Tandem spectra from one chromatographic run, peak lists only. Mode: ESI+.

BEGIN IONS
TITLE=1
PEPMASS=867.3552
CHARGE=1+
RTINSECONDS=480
69.070 4
71.085 2
99.080 3
107.049 2
109.028 3
127.039 2
163.111 2
179.033 2
202.062 3
209.044 2
219.028 6
221.044 4
231.065 10
237.039 14
257.080 2
273.075 3
274.083 20
275.091 100
276.094 8
493.111 2
511.122 6
631.324 2
END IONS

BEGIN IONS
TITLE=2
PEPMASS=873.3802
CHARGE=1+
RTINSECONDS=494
69.070 5
109.101 4
117.070 4
163.111 3
187.148 6
202.062 5
231.065 8
241.049 4
243.210 3
244.218 9
257.080 3
269.044 5
274.083 31
275.091 100
276.094 8
285.075 9
313.070 42
314.073 4
341.064 4
355.080 9
356.087 4
557.288 7
END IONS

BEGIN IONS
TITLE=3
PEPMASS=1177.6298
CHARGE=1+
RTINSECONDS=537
99.080 11
109.028 5
127.039 2
141.054 3
163.072 10
171.065 3
177.088 100
178.092 4
193.119 6
207.098 34
208.101 2
223.129 5
239.124 3
253.140 6
283.151 7
285.133 2
607.307 4
637.316 24
638.319 4
655.328 2
1037.526 2
1113.578 1
END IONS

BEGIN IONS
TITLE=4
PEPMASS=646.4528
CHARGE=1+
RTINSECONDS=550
161.059 23
175.075 27
203.070 73
221.080 49
231.065 16
249.075 31
249.148 22
267.086 14
277.143 100
280.154 17
295.081 18
305.138 50
313.091 15
323.148 21
351.216 23
369.153 14
379.211 69
425.216 16
425.289 17
453.284 20
474.281 13
586.406 18
END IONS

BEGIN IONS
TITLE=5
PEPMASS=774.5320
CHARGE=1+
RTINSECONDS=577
184.073 21
229.085 27
247.096 17
257.080 46
275.091 43
293.101 20
303.086 64
303.157 17
321.096 92
331.153 40
339.106 35
349.091 24
359.147 47
367.101 46
377.158 69
423.164 51
433.220 100
434.224 17
451.234 23
497.238 20
507.293 46
553.300 25
END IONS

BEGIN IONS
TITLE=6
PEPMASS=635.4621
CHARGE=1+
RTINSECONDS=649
69.958 1
163.036 8
495.416 28
496.419 4
635.462 100
END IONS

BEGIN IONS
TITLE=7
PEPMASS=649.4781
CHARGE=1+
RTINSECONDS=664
57.070 1
155.960 1
177.052 12
226.805 1
264.267 1
369.124 1
425.186 2
439.202 2
481.250 4
495.264 1
495.416 28
496.418 7
537.311 3
593.375 2
594.379 1
649.478 100
END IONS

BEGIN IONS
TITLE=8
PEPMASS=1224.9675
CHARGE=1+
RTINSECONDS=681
95.085 2
98.060 2
282.278 9
300.289 4
306.278 100
307.283 9
324.289 39
325.290 2
327.078 3
383.139 13
384.143 1
439.202 28
440.205 3
495.265 56
496.268 7
551.328 26
552.329 5
562.517 5
607.390 26
608.394 4
663.451 21
664.454 5
END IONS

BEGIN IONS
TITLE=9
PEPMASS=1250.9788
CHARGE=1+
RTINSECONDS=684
95.085 2
306.278 100
307.284 7
308.294 22
309.303 2
324.289 31
325.291 3
326.304 8
327.077 5
383.139 15
384.144 1
439.202 37
440.206 4
495.265 64
496.268 8
551.327 28
552.331 5
588.534 4
607.390 25
608.392 4
663.451 19
664.457 3
END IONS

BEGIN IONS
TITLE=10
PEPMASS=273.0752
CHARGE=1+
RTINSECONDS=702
258.051 1
273.075 100
END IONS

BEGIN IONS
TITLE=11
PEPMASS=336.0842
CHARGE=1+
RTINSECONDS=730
84.960 7
169.975 5
187.985 9
211.001 11
229.959 100
232.870 10
233.990 15
238.995 30
257.006 9
271.870 8
272.865 15
280.022 7
289.878 9
290.053 8
290.875 14
294.885 5
295.058 25
295.880 9
313.069 58
313.891 8
314.069 5
336.085 51
END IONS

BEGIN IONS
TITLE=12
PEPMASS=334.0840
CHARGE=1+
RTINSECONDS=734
84.960 2
158.973 9
176.984 5
181.989 2
230.874 3
252.031 7
257.081 3
269.045 3
270.042 66
270.868 2
271.046 5
287.056 7
288.052 77
288.879 3
289.057 6
292.062 3
293.058 100
294.066 7
310.071 3
311.068 28
312.073 3
334.084 44
END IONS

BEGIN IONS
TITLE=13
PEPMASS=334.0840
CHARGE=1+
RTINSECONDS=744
158.974 9
176.984 5
181.990 1
224.036 2
225.021 2
252.030 7
253.013 1
270.042 69
271.023 1
271.048 5
287.058 1
288.052 75
289.060 5
293.058 100
294.040 7
294.063 5
311.068 27
312.072 2
334.084 28
END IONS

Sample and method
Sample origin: Alternaria
Instrument: Q Exactive
Time: 3 weeks
Method: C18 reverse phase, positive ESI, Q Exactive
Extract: ethyl acetate
Material: fungal culture extract
Title: Chemical and Genetic Fungal Diversity
Accession: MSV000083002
